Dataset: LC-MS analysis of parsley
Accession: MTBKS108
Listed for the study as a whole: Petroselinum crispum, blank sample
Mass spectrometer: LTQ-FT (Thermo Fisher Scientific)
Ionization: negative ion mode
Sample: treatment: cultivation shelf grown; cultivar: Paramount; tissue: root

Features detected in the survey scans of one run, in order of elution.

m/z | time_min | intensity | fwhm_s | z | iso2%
859.840 | 10.16 | 2.6e4 | 18 | - | -
688.865 | 10.16 | 2.5e4 | 23 | - | -
543.912 | 10.16 | 2.3e4 | 51 | - | -
300.870 | 10.67 | 7.8e4 | 30 | - | -
368.806 | 10.67 | 5.3e4 | 30 | - | -
510.736 | 10.67 | 3.9e4 | 32 | - | -
338.826 | 10.76 | 4.5e4 | 26 | - | -
422.789 | 10.82 | 5.1e4 | 24 | - | -
402.803 | 10.82 | 3.7e4 | 21 | - | -
286.865 | 10.82 | 2.5e4 | 27 | - | -
452.768 | 10.87 | 1.0e5 | 26 | - | -
438.762 | 10.87 | 8.8e4 | 24 | - | -
474.750 | 10.87 | 6.7e4 | 26 | - | -
318.841 | 10.87 | 5.1e4 | 26 | - | -
648.628 | 10.87 | 5.0e4 | 21 | - | -
596.668 | 10.87 | 4.5e4 | 21 | - | -
440.760 | 10.87 | 3.8e4 | 21 | - | -
436.796 | 10.87 | 3.5e4 | 26 | - | -
518.845 | 10.87 | 2.8e4 | 17 | - | -
574.685 | 10.94 | 1.0e5 | 21 | - | -
232.883 | 10.94 | 9.8e4 | 12 | - | -
526.711 | 10.94 | 8.6e4 | 26 | - | -
354.800 | 10.94 | 8.0e4 | 24 | - | -
406.762 | 10.94 | 7.8e4 | 16 | - | -
492.721 | 10.94 | 7.0e4 | 21 | - | -
664.596 | 10.94 | 5.9e4 | 16 | - | -
558.711 | 10.94 | 5.8e4 | 21 | - | -
548.692 | 10.94 | 5.2e4 | 26 | - | -
517.720 | 10.94 | 5.2e4 | 26 | - | -
576.685 | 10.94 | 4.6e4 | 21 | - | -
684.613 | 10.94 | 4.2e4 | 32 | - | -
348.844 | 11.02 | 9.9e4 | 27 | - | -
644.639 | 11.02 | 8.4e4 | 18 | - | -
302.838 | 11.02 | 6.5e4 | 27 | - | -
538.749 | 11.07 | 7.7e4 | 18 | - | -
370.825 | 11.07 | 4.4e4 | 28 | - | -
354.852 | 11.07 | 2.2e4 | 22 | - | -
382.841 | 11.18 | 1.0e5 | 24 | - | -
280.908 | 11.18 | 8.5e4 | 16 | - | -
432.857 | 11.18 | 7.3e4 | 16 | - | -
